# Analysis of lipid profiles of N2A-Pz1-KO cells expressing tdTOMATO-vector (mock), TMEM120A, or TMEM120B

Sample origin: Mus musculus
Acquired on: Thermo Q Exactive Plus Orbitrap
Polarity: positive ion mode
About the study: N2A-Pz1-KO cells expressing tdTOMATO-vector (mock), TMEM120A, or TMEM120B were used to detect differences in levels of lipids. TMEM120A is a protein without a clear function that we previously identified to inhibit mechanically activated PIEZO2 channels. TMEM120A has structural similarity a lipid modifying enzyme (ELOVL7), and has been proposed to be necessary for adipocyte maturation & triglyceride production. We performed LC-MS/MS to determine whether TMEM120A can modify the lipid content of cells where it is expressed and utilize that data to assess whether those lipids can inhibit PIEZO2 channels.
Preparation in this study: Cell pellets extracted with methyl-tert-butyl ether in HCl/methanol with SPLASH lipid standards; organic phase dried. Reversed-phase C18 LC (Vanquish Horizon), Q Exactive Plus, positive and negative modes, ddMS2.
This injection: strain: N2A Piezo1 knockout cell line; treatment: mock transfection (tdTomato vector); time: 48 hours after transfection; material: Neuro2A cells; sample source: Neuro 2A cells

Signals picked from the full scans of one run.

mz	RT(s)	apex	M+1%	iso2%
718.536	783	3.9e6	-	-
725.555	783	3.5e6	45	9
550.628	783	1.6e6	42	10
703.574	784	1.0e8	43	10
808.568	784	1.1e7	-	-
690.542	785	1.7e6	43	-
694.634	785	7.5e5	53	-
873.583	785	9.3e5	62	18
911.560	785	8.9e5	-	-
629.549	787	3.7e6	47	12
889.579	788	2.8e6	57	-
706.537	788	1.3e8	44	11
906.605	788	7.6e6	54	-
728.518	788	4.4e6	40	-
865.578	788	3.1e6	50	16
882.605	789	6.3e6	47	15
814.558	789	2.4e6	-	-
766.594	790	8.0e6	44	12
744.552	790	2.0e6	47	-
834.584	790	2.3e6	51	14
815.561	790	1.2e6	30	-
738.645	791	1.1e7	45	12
756.552	791	5.1e6	49	-
605.549	791	5.0e6	46	10
932.621	791	7.5e5	-	-
700.571	791	1.5e6	43	-
636.495	792	1.2e6	34	10
729.590	792	3.0e6	45	12
738.505	793	1.1e6	46	-
790.557	793	2.0e7	49	13
794.589	795	4.3e6	47	13
742.536	795	8.3e5	-	-
840.573	796	2.4e6	-	-
716.557	796	8.7e5	-	-
720.950	797	1.5e6	79	-
908.621	797	4.8e6	-	-
732.553	798	2.2e8	45	12
754.534	798	6.3e6	50	-
891.594	798	2.3e6	47	18
841.577	798	1.2e6	-	-
743.542	798	9.8e5	83	-
792.609	798	4.8e6	49	-
631.565	798	2.9e6	47	12
749.295	799	5.5e6	-	-
909.624	799	2.5e6	31	-
667.642	799	8.7e5	27	-
754.251	799	1.8e6	-	-
732.270	800	1.2e7	29	-
666.638	800	1.7e6	-	-
750.299	800	1.6e6	18	-
817.576	801	1.4e6	-	-
717.590	801	1.3e6	44	-
705.590	801	1.1e6	-	-
806.567	802	5.5e6	54	-
536.503	802	1.1e6	-	-
696.649	802	7.5e5	-	-
784.573	803	2.0e6	15	-
782.568	804	1.8e7	-	-
760.574	804	1.4e7	18	3
780.550	804	4.2e6	-	-
690.506	804	3.9e6	39	-
816.573	804	2.6e6	-	-
733.956	804	1.4e6	77	-
536.165	804	1.0e6	-	-
819.629	804	9.3e5	-	-
758.568	806	1.2e8	46	-
783.571	806	9.4e6	-	-
721.556	806	2.4e6	-	-
781.553	806	2.0e6	-	-
818.625	806	1.8e6	-	-
714.540	806	9.9e5	39	-
770.568	806	7.2e5	-	-
720.553	808	4.9e6	-	-
776.578	808	1.4e6	-	-
753.612	808	4.7e7	45	11
716.521	808	6.5e6	47	-
764.520	808	3.5e6	45	-
692.558	809	3.1e7	43	10
832.583	809	4.0e6	60	-
766.572	809	1.1e6	53	-
808.583	809	2.0e7	-	-
746.568	809	1.8e7	47	12
740.521	809	7.1e6	46	12
752.606	809	3.1e6	-	-
742.573	809	1.1e6	47	13
820.605	809	7.8e5	53	-
777.582	809	7.8e5	-	-
809.587	811	9.8e6	-	-
837.603	811	2.7e6	-	-
842.590	811	7.8e5	52	-
369.351	811	2.8e6	28	5
775.593	811	1.4e6	-	-
784.583	812	3.1e7	50	13
836.599	812	5.4e6	-	-
790.536	812	3.8e6	57	-
721.582	812	1.3e6	16	-
660.307	812	1.2e6	31	-
741.558	812	8.2e5	-	-
746.284	812	7.5e5	-	-
838.605	813	8.5e5	-	-
718.573	813	7.0e7	44	10
731.605	813	1.3e7	46	13
772.583	813	9.0e6	48	14
834.599	813	3.5e6	55	-
833.265	813	2.4e6	-	-
711.566	813	1.0e6	38	-
766.536	814	1.2e7	47	14
309.314	814	9.1e5	26	-
854.244	814	1.2e6	32	-
849.289	815	3.3e6	41	7
734.568	816	1.2e8	44	12
832.262	816	8.1e6	-	-
756.550	816	3.6e6	47	-
740.555	816	1.9e6	-	-
794.625	816	3.0e7	50	13
792.588	816	1.9e6	64	-
816.607	816	1.8e6	48	-
676.526	817	1.2e6	42	-
818.589	817	2.2e6	56	-
734.965	818	2.0e6	74	-
706.573	818	1.3e6	-	-
769.591	819	2.7e6	24	5
758.625	821	9.7e5	-	-
744.589	822	2.0e7	43	11
771.573	822	1.8e6	81	-
520.508	822	1.3e6	36	-
760.584	822	4.4e8	47	12
820.640	822	1.1e7	49	14
538.519	822	5.9e6	40	10
768.588	822	5.7e6	-	-
757.621	822	2.0e6	-	-
530.477	822	1.1e6	41	-
844.604	823	1.2e6	-	-
752.579	823	7.2e5	-	-
794.604	824	4.2e6	-	-
742.537	824	2.6e6	45	-
1194.816	824	1.2e6	100	34
732.589	825	4.3e6	-	-
796.610	825	8.0e5	-	-
702.543	825	1.3e6	45	-
798.598	825	1.0e6	53	-
760.301	826	2.1e8	31	5
777.326	826	9.7e7	32	5
861.703	826	1.7e6	52	-
847.659	826	1.1e6	-	-
718.537	826	1.3e7	46	-
820.357	826	5.8e6	37	-
789.608	826	5.2e6	20	-
726.542	826	3.3e6	-	-
795.607	826	2.6e6	-	-
733.592	826	2.0e6	-	-
847.688	826	1.3e6	43	-
805.358	826	8.8e5	-	-
786.599	827	2.0e8	49	-
750.543	827	1.3e6	-	-
748.585	827	2.8e6	44	-
822.620	828	1.1e6	-	-
784.289	828	7.7e5	-	-
610.183	828	1.7e6	49	-
785.083	828	9.0e5	-	-
887.719	828	8.9e5	-	-
788.605	829	2.8e7	-	-
810.599	829	1.2e7	50	-
727.546	829	1.7e6	-	-
782.282	830	1.3e7	35	-
770.605	830	6.2e6	-	-
846.656	831	2.0e6	-	-
752.558	831	2.5e6	-	-
792.552	832	9.6e6	52	12
742.572	832	1.6e6	50	-
932.256	832	8.6e5	-	-
744.553	832	1.8e7	46	10
836.615	832	4.6e6	55	-
758.605	832	1.6e6	66	-
720.589	833	6.7e7	44	11
788.331	833	1.1e6	40	-
768.552	833	2.3e7	50	14
774.599	833	1.2e7	51	13
771.607	833	2.9e6	34	-
753.561	833	1.4e6	-	-
556.493	833	1.1e6	41	-
790.535	835	8.3e5	-	-
812.615	836	1.3e7	53	-
800.614	836	5.2e6	-	-
769.590	836	2.8e6	-	-
746.605	837	1.9e8	47	12
920.351	837	2.4e6	-	-
882.275	837	4.9e6	-	-
796.574	837	1.1e6	-	-
794.568	838	6.6e6	-	-
802.621	838	7.8e5	-	-
877.320	839	3.6e7	32	6
860.293	839	5.8e7	34	6
525.535	839	4.8e6	33	7
728.558	839	2.0e6	52	-
883.279	839	1.8e6	23	-
921.354	839	9.4e5	26	-
582.508	839	8.0e5	-	-
801.618	840	2.7e6	-	-
846.620	840	1.8e6	62	-
762.599	840	3.4e7	48	13
822.656	840	8.6e6	54	16
759.636	840	6.0e6	50	17
704.558	841	9.0e6	45	10
795.571	841	3.7e6	-	-
311.330	841	1.3e6	-	-
684.202	841	8.7e5	52	-
772.620	841	5.2e7	51	13
796.619	842	4.2e6	54	12
820.620	842	1.0e6	65	-
734.605	842	1.8e6	50	12
766.579	845	3.2e6	-	-
848.672	845	2.9e6	54	-
682.486	845	1.1e6	-	-
736.542	845	1.0e6	57	-
788.615	845	2.2e8	49	14
786.655	845	1.9e6	30	-
311.330	845	1.4e6	-	-
566.550	845	1.2e6	-	-
663.452	846	4.1e7	50	11
764.573	846	2.2e7	-	-
822.635	846	1.0e6	-	-
778.573	847	1.1e6	-	-
750.557	848	1.5e7	51	-
765.576	848	1.2e7	-	-
680.479	848	1.1e7	49	-
770.569	848	7.6e6	50	-
730.574	848	4.9e6	44	-
838.631	848	2.1e6	61	-
746.569	848	2.7e7	48	12
558.508	848	7.3e6	-	-
760.620	848	4.8e6	47	-
960.287	848	4.6e6	37	9
785.652	848	3.6e6	-	-
811.667	848	3.4e6	52	16
977.314	848	2.9e6	36	9
685.434	848	1.0e6	-	-
666.462	848	8.1e5	22	-
814.630	849	5.2e7	-	-
754.573	849	5.3e6	47	12
708.510	849	1.7e6	55	13
523.472	849	1.2e6	-	-
559.512	850	2.3e6	-	-
815.633	851	2.7e7	-	-
817.640	851	1.4e6	-	-
773.651	851	9.2e5	47	14
796.584	852	3.9e6	53	14
776.616	852	7.4e5	61	19
780.589	852	1.3e6	-	-
786.636	853	1.0e6	-	-
584.524	854	8.0e6	39	7
798.636	854	2.8e6	58	-
799.667	854	1.3e6	-	-
772.585	856	5.5e6	53	-
802.630	856	3.5e6	54	-
840.646	857	3.3e6	56	16
748.620	857	5.1e7	46	12
875.655	857	1.2e6	-	-
634.540	858	8.9e5	-	-
549.487	858	8.9e5	-	-
611.543	858	2.5e6	21	-
828.646	858	1.3e6	-	-
874.652	859	2.2e6	-	-
756.590	859	2.2e6	53	11
774.636	860	9.2e7	49	13
788.670	860	4.7e6	30	6
706.574	860	9.2e5	51	-
610.539	860	5.6e6	-	-
850.688	860	9.2e5	-	-
787.667	861	9.8e6	-	-
784.665	861	8.6e5	-	-
734.595	862	1.3e6	-	-
661.559	862	1.1e6	-	-
792.638	862	8.0e5	-	-
782.605	863	8.3e5	54	-
800.651	864	8.2e6	54	-
605.583	864	4.7e6	40	8
813.683	864	1.9e7	52	-
732.589	864	1.2e7	44	-
660.555	864	2.3e6	-	-
798.600	864	1.1e6	51	-
818.652	865	4.8e6	-	-
791.635	865	2.7e6	-	-
810.680	865	9.1e5	-	-
835.664	866	7.2e5	52	-
775.603	866	1.1e6	-	-
762.636	866	9.1e5	53	-
646.597	867	2.5e6	48	11
816.646	867	3.2e7	52	-
611.560	867	7.4e5	-	-
636.555	868	2.3e6	45	-
594.581	868	1.5e6	47	10
758.605	869	2.5e6	51	-
788.651	869	1.7e6	52	-
819.655	869	1.0e6	-	-
801.619	870	7.2e5	-	-
774.601	871	2.1e6	-	-
802.686	871	1.1e6	-	-
586.540	871	1.9e7	40	8
842.662	871	1.3e7	52	-
551.503	871	3.1e6	39	-
620.597	871	1.5e6	51	9
591.495	871	1.1e6	46	10
651.552	871	8.1e5	44	-
527.503	872	2.4e6	35	-
509.492	872	1.0e6	-	-
569.513	872	7.3e5	-	-
672.613	872	1.2e6	55	-
313.273	873	2.6e6	21	-
801.683	873	2.1e6	-	-
800.616	873	1.3e6	-	-
545.533	873	8.1e5	21	-
617.510	873	1.9e6	-	-
595.529	873	7.8e5	42	-
612.555	874	3.0e7	42	9
577.519	874	2.5e6	41	9
646.612	874	1.8e6	50	-
544.529	874	2.1e6	-	-
868.678	874	1.7e6	-	-
640.587	874	9.6e5	49	9
686.571	874	7.6e5	48	-
618.514	875	7.6e5	24	-
570.545	876	1.8e6	43	9
339.289	876	1.4e6	24	-
830.662	876	8.5e5	57	-
776.652	876	1.1e7	51	-
869.681	876	1.0e6	-	-
603.533	876	1.0e6	41	9
553.518	877	1.2e6	46	-
643.526	877	1.1e6	-	-
667.526	877	8.3e5	47	-
824.649	877	7.6e5	-	-
638.571	877	1.8e7	44	8
666.603	877	7.2e5	-	-
662.571	878	1.1e7	46	10
803.671	878	8.4e6	27	6
778.658	878	1.5e6	21	-
600.556	878	7.4e5	-	-
812.696	878	2.3e6	43	-
815.699	880	1.7e7	53	15
802.667	880	1.6e7	-	-
760.620	880	4.8e6	48	11
829.686	880	1.1e6	-	-
688.586	880	1.1e6	48	-
626.571	880	9.6e5	46	-
537.571	883	3.1e6	42	-
828.683	883	2.1e6	-	-
819.666	883	2.0e6	28	-
624.676	883	7.2e5	-	-
475.414	884	7.5e5	-	-
786.636	885	9.7e5	48	-
638.691	885	8.0e5	47	-
639.591	885	7.1e5	-	-
548.503	885	1.2e7	39	8
679.583	885	1.0e6	-	-
844.677	886	1.6e7	56	-
622.612	886	3.3e6	42	10
674.628	886	3.3e6	44	-
576.534	886	9.2e5	39	-
802.632	886	1.2e6	52	-
870.693	888	8.6e6	54	-
614.571	888	1.4e7	42	9
630.617	888	1.1e6	45	10
652.586	888	8.5e5	40	-
555.534	889	9.0e6	38	8
648.628	889	7.6e6	49	11
664.587	889	7.1e6	44	7
537.524	889	3.9e6	39	7
341.304	889	1.3e6	25	-
579.534	889	2.2e6	42	-
645.542	889	1.1e6	-	-
619.526	889	8.4e5	44	-
852.646	890	1.2e6	-	-
640.587	890	2.1e7	43	9
600.592	890	8.1e5	-	-
668.619	890	7.5e5	54	-
572.560	891	8.2e6	38	8
690.602	892	7.7e5	-	-
581.550	892	3.8e6	41	-
605.550	892	1.6e6	54	-
529.461	892	1.0e6	-	-
563.539	893	1.2e6	38	9
636.628	893	8.4e5	-	-
997.625	893	1.6e6	59	15
598.576	894	6.8e6	43	7
805.686	894	2.3e6	29	-
896.709	895	9.3e5	-	-
858.693	895	8.3e5	54	-
666.602	896	8.2e6	46	9
830.698	896	5.2e6	-	-
804.683	896	4.6e6	-	-
536.576	896	1.4e6	32	-
788.652	896	1.3e6	54	-
624.592	897	1.6e6	42	-
565.602	898	1.5e7	41	8
831.702	898	2.8e6	-	-
652.707	899	3.7e6	44	11
856.714	899	8.1e5	55	-
846.693	899	6.1e6	57	15
666.722	899	4.7e6	49	12
